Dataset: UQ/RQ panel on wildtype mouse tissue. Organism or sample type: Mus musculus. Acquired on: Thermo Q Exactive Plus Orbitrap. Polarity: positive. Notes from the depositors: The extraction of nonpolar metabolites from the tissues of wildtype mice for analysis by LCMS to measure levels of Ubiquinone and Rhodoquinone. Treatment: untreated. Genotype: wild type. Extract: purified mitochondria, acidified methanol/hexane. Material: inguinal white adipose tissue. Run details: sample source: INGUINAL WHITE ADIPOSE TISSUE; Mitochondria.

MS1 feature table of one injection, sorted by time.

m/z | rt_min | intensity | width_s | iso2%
700.554 | 7.35 | 1.4e4 | 10 | -
761.579 | 7.35 | 1.3e4 | 53 | -
975.766 | 7.37 | 2.4e4 | 14 | -
793.593 | 7.37 | 1.7e4 | 30 | -
605.417 | 7.37 | 1.7e4 | 24 | -
661.496 | 7.37 | 1.5e4 | 8 | -
604.533 | 7.38 | 6.5e4 | 21 | -
767.526 | 7.38 | 2.0e4 | 26 | -
683.434 | 7.38 | 1.5e4 | 17 | -
677.471 | 7.40 | 2.2e4 | 14 | -
605.538 | 7.41 | 2.4e4 | 18 | -
649.446 | 7.43 | 1.9e4 | 60 | -
835.573 | 7.43 | 1.9e4 | 15 | -
905.847 | 7.44 | 5.7e4 | 10 | -
884.787 | 7.44 | 3.5e4 | 11 | -
906.838 | 7.44 | 1.5e4 | 11 | -
767.537 | 7.44 | 1.4e4 | 5 | -
661.505 | 7.45 | 2.3e4 | 6 | -
639.409 | 7.45 | 1.3e4 | 14 | -
928.860 | 7.46 | 2.5e4 | 4 | -
666.635 | 7.46 | 1.7e4 | 7 | -
942.735 | 7.46 | 1.7e4 | 8 | -
645.500 | 7.46 | 1.6e4 | 6 | -
639.412 | 7.46 | 1.5e4 | 13 | -
775.574 | 7.46 | 1.5e4 | 10 | -
931.686 | 7.46 | 1.4e4 | 16 | -
836.585 | 7.46 | 1.4e4 | 34 | -
885.677 | 7.47 | 2.3e4 | 12 | -
958.887 | 7.47 | 1.7e4 | 14 | -
601.520 | 7.47 | 1.7e4 | 8 | -
652.449 | 7.47 | 1.6e4 | 15 | -
738.537 | 7.47 | 1.5e4 | 14 | -
746.554 | 7.47 | 1.3e4 | 9 | -
939.715 | 7.48 | 5.3e4 | 20 | -
796.528 | 7.48 | 2.1e4 | 5 | -
874.777 | 7.48 | 1.6e4 | 7 | -
933.822 | 7.49 | 2.3e4 | 5 | -
651.452 | 7.49 | 1.7e4 | 15 | -
837.596 | 7.49 | 1.5e4 | 27 | -
702.408 | 7.51 | 2.0e4 | 7 | -
704.520 | 7.51 | 1.8e4 | 33 | -
674.507 | 7.51 | 1.3e4 | 22 | -
880.631 | 7.52 | 1.4e4 | 15 | -
733.545 | 7.52 | 1.4e4 | 29 | -
941.709 | 7.53 | 3.7e4 | 17 | -
689.527 | 7.53 | 1.8e4 | 30 | -
791.553 | 7.53 | 1.8e4 | 47 | -
619.434 | 7.53 | 1.6e4 | 30 | -
738.543 | 7.54 | 1.5e4 | 46 | -
915.691 | 7.55 | 3.0e4 | 18 | -
645.506 | 7.55 | 2.1e4 | 40 | -
700.558 | 7.55 | 1.7e4 | 41 | -
817.470 | 7.55 | 1.5e4 | 15 | -
647.460 | 7.55 | 1.4e4 | 20 | -
746.551 | 7.56 | 1.3e4 | 5 | -
811.560 | 7.57 | 1.6e4 | 9 | -
944.728 | 7.57 | 1.4e4 | 10 | -
879.803 | 7.58 | 2.3e4 | 4 | -
942.711 | 7.58 | 2.0e4 | 12 | -
630.621 | 7.58 | 2.0e4 | 47 | -
916.695 | 7.58 | 1.6e4 | 13 | -
819.592 | 7.58 | 1.6e4 | 50 | -
656.525 | 7.58 | 1.6e4 | 25 | -
835.582 | 7.58 | 1.6e4 | 13 | -
866.682 | 7.58 | 1.5e4 | 10 | -
735.531 | 7.58 | 1.3e4 | 14 | -
913.710 | 7.59 | 4.7e4 | 23 | -
940.716 | 7.59 | 3.6e4 | 21 | -
841.679 | 7.59 | 1.7e4 | 22 | -
813.626 | 7.59 | 1.3e4 | 14 | -
909.708 | 7.60 | 5.4e4 | 4 | -
935.703 | 7.60 | 3.7e4 | 34 | -
918.701 | 7.60 | 3.0e4 | 21 | -
933.696 | 7.60 | 2.4e4 | 7 | -
776.575 | 7.60 | 1.5e4 | 47 | -
710.512 | 7.61 | 2.3e4 | 41 | -
601.464 | 7.61 | 1.6e4 | 26 | -
661.509 | 7.62 | 2.0e4 | 17 | -
949.752 | 7.63 | 1.3e4 | 6 | -
905.762 | 7.65 | 1.8e4 | 14 | -
793.593 | 7.66 | 1.9e4 | 18 | -
732.556 | 7.67 | 2.3e4 | 20 | -
936.709 | 7.67 | 2.2e4 | 27 | -
835.572 | 7.67 | 2.0e4 | 18 | -
811.571 | 7.67 | 1.6e4 | 7 | -
837.595 | 7.67 | 1.5e4 | 17 | -
945.735 | 7.67 | 1.4e4 | 5 | -
763.540 | 7.67 | 1.3e4 | 12 | -
814.637 | 7.67 | 1.3e4 | 30 | -
963.717 | 7.67 | 1.3e4 | 18 | -
751.525 | 7.68 | 1.8e4 | 13 | -
842.677 | 7.68 | 1.6e4 | 13 | -
927.708 | 7.68 | 1.6e4 | 7 | -
887.690 | 7.68 | 1.4e4 | 5 | -
777.585 | 7.68 | 1.4e4 | 20 | -
909.684 | 7.69 | 5.6e4 | 24 | -
912.710 | 7.69 | 3.6e4 | 18 | -
943.710 | 7.69 | 2.6e4 | 13 | -
879.771 | 7.69 | 2.2e4 | 6 | -
748.553 | 7.69 | 2.0e4 | 41 | -
767.532 | 7.69 | 1.6e4 | 13 | -
648.480 | 7.69 | 1.5e4 | 4 | -
721.499 | 7.69 | 1.5e4 | 43 | -
903.819 | 7.70 | 2.2e4 | 5 | -
889.663 | 7.70 | 1.9e4 | 19 | -
746.563 | 7.70 | 1.9e4 | 14 | -
942.696 | 7.70 | 1.6e4 | 6 | -
615.483 | 7.70 | 1.5e4 | 35 | -
730.563 | 7.71 | 2.1e4 | 24 | -
673.535 | 7.71 | 1.5e4 | 17 | -
877.801 | 7.72 | 2.3e4 | 3 | -
677.487 | 7.72 | 1.6e4 | 3 | -
880.776 | 7.73 | 1.7e4 | 17 | -
870.707 | 7.74 | 2.7e4 | 6 | -
874.788 | 7.74 | 2.5e4 | 29 | -
866.677 | 7.74 | 1.4e4 | 15 | -
659.518 | 7.74 | 1.4e4 | 10 | -
912.728 | 7.75 | 3.9e4 | 4 | -
939.724 | 7.75 | 3.3e4 | 17 | -
872.758 | 7.75 | 2.3e4 | 20 | -
900.812 | 7.75 | 2.3e4 | 25 | -
878.810 | 7.75 | 1.7e4 | 6 | -
934.690 | 7.75 | 1.5e4 | 10 | -
907.656 | 7.77 | 2.3e4 | 6 | -
841.672 | 7.77 | 2.0e4 | 8 | -
682.481 | 7.77 | 2.0e4 | 18 | -
796.526 | 7.77 | 1.6e4 | 7 | -
839.629 | 7.77 | 1.6e4 | 17 | -
931.682 | 7.77 | 1.5e4 | 18 | -
617.470 | 7.77 | 1.5e4 | 6 | -
619.442 | 7.77 | 1.3e4 | 9 | -
937.739 | 7.78 | 5.0e4 | 10 | -
883.666 | 7.78 | 3.2e4 | 11 | -
884.683 | 7.78 | 2.4e4 | 22 | -
760.579 | 7.78 | 2.0e4 | 66 | -
639.604 | 7.78 | 2.0e4 | 22 | -
891.823 | 7.78 | 1.7e4 | 3 | -
889.651 | 7.78 | 1.6e4 | 6 | -
773.446 | 7.78 | 1.6e4 | 18 | -
629.503 | 7.79 | 1.8e4 | 33 | -
669.427 | 7.79 | 1.6e4 | 9 | -
967.688 | 7.79 | 1.5e4 | 4 | -
790.585 | 7.79 | 1.4e4 | 9 | -
887.688 | 7.79 | 1.3e4 | 5 | -
669.624 | 7.80 | 3.7e4 | 33 | -
640.592 | 7.80 | 3.5e4 | 105 | -
881.789 | 7.80 | 3.3e4 | 11 | -
697.656 | 7.80 | 3.0e4 | 34 | -
943.703 | 7.80 | 2.0e4 | 12 | -
690.525 | 7.80 | 1.4e4 | 16 | -
916.849 | 7.81 | 3.5e4 | 12 | -
793.604 | 7.81 | 1.7e4 | 10 | -
601.477 | 7.81 | 1.7e4 | 15 | -
690.522 | 7.81 | 1.5e4 | 7 | -
887.704 | 7.81 | 1.5e4 | 24 | -
638.604 | 7.82 | 5.4e4 | 21 | -
879.783 | 7.82 | 1.7e4 | 14 | -
753.517 | 7.82 | 1.7e4 | 16 | -
890.822 | 7.83 | 5.0e4 | 12 | -
891.849 | 7.83 | 2.9e4 | 6 | -
853.734 | 7.83 | 1.6e4 | 29 | -
693.476 | 7.84 | 1.5e4 | 3 | -
917.844 | 7.84 | 1.5e4 | 12 | -
732.550 | 7.85 | 1.7e4 | 6 | -
647.464 | 7.85 | 1.4e4 | 13 | -
907.674 | 7.86 | 2.7e4 | 7 | -
953.725 | 7.86 | 2.1e4 | 15 | 70
667.643 | 7.86 | 1.9e4 | 35 | -
774.583 | 7.86 | 1.6e4 | 17 | -
885.695 | 7.87 | 4.4e4 | 35 | -
905.772 | 7.88 | 1.4e4 | 9 | -
936.704 | 7.89 | 2.1e4 | 5 | -
886.722 | 7.89 | 1.9e4 | 4 | -
767.523 | 7.89 | 1.6e4 | 5 | -
753.507 | 7.91 | 1.7e4 | 14 | -
747.550 | 7.91 | 1.6e4 | 6 | -
927.709 | 7.91 | 1.5e4 | 9 | -
932.862 | 7.91 | 1.4e4 | 4 | -
875.803 | 7.91 | 1.4e4 | 3 | -
864.809 | 7.92 | 1.6e4 | 9 | -
731.485 | 7.93 | 2.1e4 | 26 | -
661.510 | 7.93 | 1.6e4 | 3 | -
929.705 | 7.94 | 1.4e4 | 5 | -
937.713 | 7.95 | 4.2e4 | 11 | -
870.725 | 7.95 | 3.3e4 | 18 | -
892.679 | 7.95 | 2.8e4 | 18 | -
659.511 | 7.95 | 1.5e4 | 29 | -
612.505 | 7.95 | 1.4e4 | 14 | -
751.531 | 7.96 | 1.9e4 | 15 | -
914.736 | 7.96 | 1.9e4 | 11 | -
727.461 | 7.96 | 1.8e4 | 35 | -
934.693 | 7.96 | 1.7e4 | 12 | -
643.519 | 7.96 | 1.5e4 | 33 | -
881.645 | 7.96 | 1.5e4 | 7 | -
693.468 | 7.97 | 1.4e4 | 6 | -
686.433 | 7.98 | 3.8e4 | 38 | -
899.747 | 7.98 | 2.4e4 | 14 | -
835.568 | 7.98 | 2.1e4 | 6 | -
773.428 | 7.98 | 1.9e4 | 6 | -
811.565 | 7.98 | 1.8e4 | 10 | -
908.674 | 7.98 | 1.6e4 | 10 | -
877.722 | 7.98 | 1.6e4 | 9 | -
866.663 | 7.98 | 1.5e4 | 5 | -
858.665 | 7.98 | 1.4e4 | 8 | -
732.560 | 7.99 | 1.9e4 | 6 | -
944.712 | 8.00 | 1.6e4 | 19 | -
661.502 | 8.00 | 1.8e4 | 4 | -
677.481 | 8.00 | 1.7e4 | 17 | -
679.487 | 8.01 | 2.6e4 | 4 | -
777.583 | 8.01 | 1.6e4 | 2 | -
864.796 | 8.01 | 1.3e4 | 4 | -
732.561 | 8.02 | 1.9e4 | 2 | -
767.533 | 8.02 | 1.5e4 | 14 | -
836.585 | 8.02 | 1.4e4 | 18 | -
733.556 | 8.02 | 1.6e4 | 1 | -
879.620 | 8.03 | 1.6e4 | 3 | -
935.683 | 8.03 | 3.1e4 | 3 | -
726.456 | 8.03 | 2.2e4 | 56 | -
730.565 | 8.03 | 2.0e4 | 7 | -
791.551 | 8.03 | 2.0e4 | 5 | -
889.670 | 8.03 | 1.8e4 | 3 | -
916.676 | 8.03 | 1.5e4 | 2 | -
839.641 | 8.03 | 1.4e4 | 3 | -
749.547 | 8.03 | 1.4e4 | 15 | -
633.457 | 8.03 | 1.3e4 | 20 | -
910.691 | 8.03 | 3.7e4 | 26 | -
863.623 | 8.03 | 1.8e4 | 6 | -
605.421 | 8.03 | 1.8e4 | 26 | -
861.596 | 8.03 | 1.8e4 | 33 | -
857.668 | 8.03 | 1.7e4 | 3 | -
837.591 | 8.03 | 1.6e4 | 5 | -
813.619 | 8.03 | 1.6e4 | 15 | -
775.577 | 8.03 | 1.5e4 | 36 | -
942.705 | 8.03 | 1.4e4 | 7 | -
927.182 | 8.03 | 1.3e4 | 1 | -
748.548 | 8.04 | 1.7e4 | 6 | -
746.566 | 8.04 | 1.5e4 | 1 | -
906.872 | 8.04 | 2.6e4 | 1 | -
879.603 | 8.04 | 2.1e4 | 1 | -
727.459 | 8.04 | 2.0e4 | 15 | -
677.491 | 8.04 | 1.8e4 | 2 | -
889.656 | 8.04 | 1.7e4 | 2 | -
965.714 | 8.04 | 1.5e4 | 5 | -
619.432 | 8.04 | 1.3e4 | 2 | -
892.685 | 8.04 | 3.6e4 | 17 | -
613.615 | 8.04 | 3.3e4 | 104 | -
967.714 | 8.04 | 1.9e4 | 5 | -
945.719 | 8.04 | 1.8e4 | 3 | -
940.728 | 8.04 | 1.8e4 | 6 | -
879.783 | 8.04 | 1.6e4 | 1 | -
914.728 | 8.04 | 1.4e4 | 2 | -
865.668 | 8.05 | 3.2e4 | 48 | -
631.556 | 8.05 | 3.1e4 | 60 | -
943.711 | 8.05 | 2.4e4 | 15 | -
935.696 | 8.05 | 2.4e4 | 3 | -
773.447 | 8.05 | 2.1e4 | 3 | -
753.513 | 8.05 | 2.0e4 | 11 | -
682.486 | 8.05 | 2.0e4 | 15 | -
641.593 | 8.05 | 2.0e4 | 36 | -
908.670 | 8.05 | 1.9e4 | 6 | -
796.527 | 8.05 | 1.8e4 | 13 | -
835.568 | 8.05 | 1.8e4 | 4 | -
905.619 | 8.05 | 1.6e4 | 2 | -
605.525 | 8.05 | 1.6e4 | 2 | -
649.441 | 8.05 | 1.5e4 | 5 | -
942.698 | 8.05 | 1.4e4 | 1 | -
883.670 | 8.05 | 4.3e4 | 20 | -
870.715 | 8.05 | 3.1e4 | 4 | -
792.595 | 8.05 | 2.2e4 | 29 | -
639.614 | 8.05 | 1.8e4 | 2 | -
880.627 | 8.05 | 1.7e4 | 4 | -
936.835 | 8.05 | 1.4e4 | 1 | -
853.730 | 8.06 | 1.5e4 | 1 | -
906.843 | 8.06 | 2.5e4 | 3 | -
750.528 | 8.06 | 2.4e4 | 1 | -
744.581 | 8.06 | 1.8e4 | 71 | -
939.712 | 8.06 | 2.3e4 | 1 | -
661.505 | 8.06 | 2.2e4 | 11 | -
926.767 | 8.06 | 2.2e4 | 2 | -
938.721 | 8.06 | 2.2e4 | 2 | -
656.526 | 8.06 | 1.5e4 | 11 | -
799.584 | 8.06 | 1.4e4 | 1 | -
629.503 | 8.06 | 1.7e4 | 12 | -
944.718 | 8.06 | 1.4e4 | 8 | -
969.720 | 8.06 | 1.4e4 | 5 | -
638.615 | 8.07 | 4.0e4 | 1 | -
762.559 | 8.07 | 2.1e4 | 80 | -
689.519 | 8.07 | 1.7e4 | 2 | -
927.727 | 8.07 | 1.6e4 | 2 | -
819.595 | 8.07 | 1.5e4 | 8 | -
905.629 | 8.07 | 1.5e4 | 2 | -
674.510 | 8.07 | 1.4e4 | 9 | -
693.487 | 8.07 | 1.5e4 | 3 | -
934.881 | 8.07 | 1.8e4 | 13 | -
601.461 | 8.07 | 1.6e4 | 1 | -
746.556 | 8.07 | 1.4e4 | 22 | -
642.510 | 8.08 | 2.6e4 | 3 | -
878.813 | 8.08 | 1.7e4 | 7 | -
817.465 | 8.08 | 1.6e4 | 7 | -
748.552 | 8.08 | 2.1e4 | 4 | -
751.526 | 8.08 | 1.7e4 | 3 | -
690.524 | 8.08 | 1.6e4 | 5 | -
707.490 | 8.08 | 1.3e4 | 14 | -
906.843 | 8.09 | 2.9e4 | 1 | -
750.523 | 8.09 | 2.5e4 | 11 | -
899.747 | 8.09 | 2.3e4 | 1 | -
835.578 | 8.09 | 2.2e4 | 1 | -
889.660 | 8.09 | 2.1e4 | 5 | -
841.674 | 8.09 | 1.9e4 | 15 | -
953.781 | 8.09 | 1.8e4 | 2 | -
931.681 | 8.09 | 1.8e4 | 8 | -
814.629 | 8.09 | 1.7e4 | 2 | -
839.640 | 8.09 | 1.5e4 | 2 | -
693.473 | 8.09 | 1.5e4 | 1 | -
877.729 | 8.09 | 1.4e4 | 1 | -
813.620 | 8.09 | 1.4e4 | 1 | -
927.762 | 8.09 | 1.8e4 | 2 | -
958.882 | 8.09 | 1.5e4 | 10 | -
633.454 | 8.09 | 1.5e4 | 4 | -
857.657 | 8.09 | 1.4e4 | 3 | -
818.837 | 8.10 | 1.9e4 | 8 | -
900.814 | 8.10 | 1.5e4 | 4 | -
934.890 | 8.10 | 1.8e4 | 2 | -
858.668 | 8.10 | 1.7e4 | 17 | -
705.513 | 8.10 | 1.7e4 | 9 | -
700.556 | 8.10 | 1.6e4 | 9 | -
796.525 | 8.10 | 1.6e4 | 1 | -
702.524 | 8.10 | 1.9e4 | 1 | -
706.508 | 8.10 | 1.9e4 | 7 | -
950.282 | 8.10 | 1.7e4 | 11 | -
881.783 | 8.10 | 1.6e4 | 7 | -
909.684 | 8.11 | 4.5e4 | 3 | -
823.798 | 8.11 | 2.1e4 | 10 | -
707.495 | 8.11 | 1.8e4 | 1 | -
775.586 | 8.11 | 1.5e4 | 1 | -
954.784 | 8.11 | 1.5e4 | 1 | -
719.544 | 8.11 | 1.4e4 | 24 | -
648.473 | 8.11 | 1.4e4 | 2 | -
995.759 | 8.11 | 1.4e4 | 2 | -
993.754 | 8.11 | 1.3e4 | 7 | -
638.604 | 8.11 | 3.6e4 | 2 | -
870.723 | 8.11 | 2.2e4 | 1 | -
748.556 | 8.11 | 2.0e4 | 2 | -
788.609 | 8.11 | 2.0e4 | 14 | -
835.568 | 8.11 | 1.8e4 | 1 | -
879.770 | 8.11 | 1.5e4 | 3 | -
911.260 | 8.11 | 2.7e4 | 10 | -
704.520 | 8.11 | 1.8e4 | 13 | -
832.632 | 8.11 | 1.3e4 | 5 | -
882.650 | 8.12 | 1.3e4 | 2 | -
931.856 | 8.12 | 3.5e4 | 9 | -
638.615 | 8.12 | 3.4e4 | 2 | -
706.499 | 8.12 | 1.5e4 | 1 | -
907.657 | 8.12 | 4.4e4 | 8 | -
933.690 | 8.12 | 4.0e4 | 33 | -
937.699 | 8.12 | 3.9e4 | 2 | -
871.715 | 8.12 | 3.7e4 | 1 | -
884.680 | 8.12 | 3.3e4 | 11 | -
927.751 | 8.12 | 3.0e4 | 2 | -
915.689 | 8.12 | 2.9e4 | 9 | -
899.750 | 8.12 | 2.9e4 | 3 | -
943.715 | 8.12 | 2.8e4 | 6 | -
939.713 | 8.12 | 2.7e4 | 4 | -
948.282 | 8.12 | 2.3e4 | 9 | -
927.187 | 8.12 | 2.1e4 | 9 | 93
841.678 | 8.12 | 2.1e4 | 2 | -
649.445 | 8.12 | 2.1e4 | 6 | -
879.624 | 8.12 | 2.0e4 | 6 | -
839.625 | 8.12 | 2.0e4 | 1 | -
947.739 | 8.12 | 1.9e4 | 2 | -
863.622 | 8.12 | 1.8e4 | 4 | -
639.606 | 8.12 | 1.8e4 | 5 | -
879.784 | 8.12 | 1.8e4 | 1 | -
605.420 | 8.12 | 1.8e4 | 5 | -
914.726 | 8.12 | 1.8e4 | 3 | -
632.553 | 8.12 | 1.8e4 | 1 | -
946.725 | 8.12 | 1.6e4 | 8 | -
877.724 | 8.12 | 1.4e4 | 5 | -
817.585 | 8.12 | 1.4e4 | 2 | -
837.602 | 8.12 | 1.4e4 | 4 | -
656.525 | 8.12 | 1.3e4 | 8 | -
954.767 | 8.12 | 1.3e4 | 1 | -
815.649 | 8.12 | 1.3e4 | 3 | -
862.609 | 8.12 | 1.3e4 | 1 | -
774.587 | 8.12 | 1.7e4 | 16 | -
961.823 | 8.13 | 1.3e4 | 4 | -
938.726 | 8.13 | 1.7e4 | 1 | -
619.436 | 8.13 | 1.4e4 | 5 | -
930.856 | 8.13 | 5.3e4 | 12 | -
907.847 | 8.13 | 1.6e4 | 20 | -
905.832 | 8.13 | 3.5e4 | 2 | -
811.562 | 8.14 | 1.5e4 | 2 | -
749.539 | 8.14 | 1.3e4 | 5 | -
934.882 | 8.14 | 1.9e4 | 3 | -
968.738 | 8.14 | 1.7e4 | 2 | -
977.784 | 8.14 | 1.4e4 | 11 | -
706.509 | 8.15 | 1.6e4 | 4 | -
673.536 | 8.15 | 1.5e4 | 2 | -
959.269 | 8.15 | 1.5e4 | 11 | -
673.527 | 8.15 | 2.1e4 | 8 | -
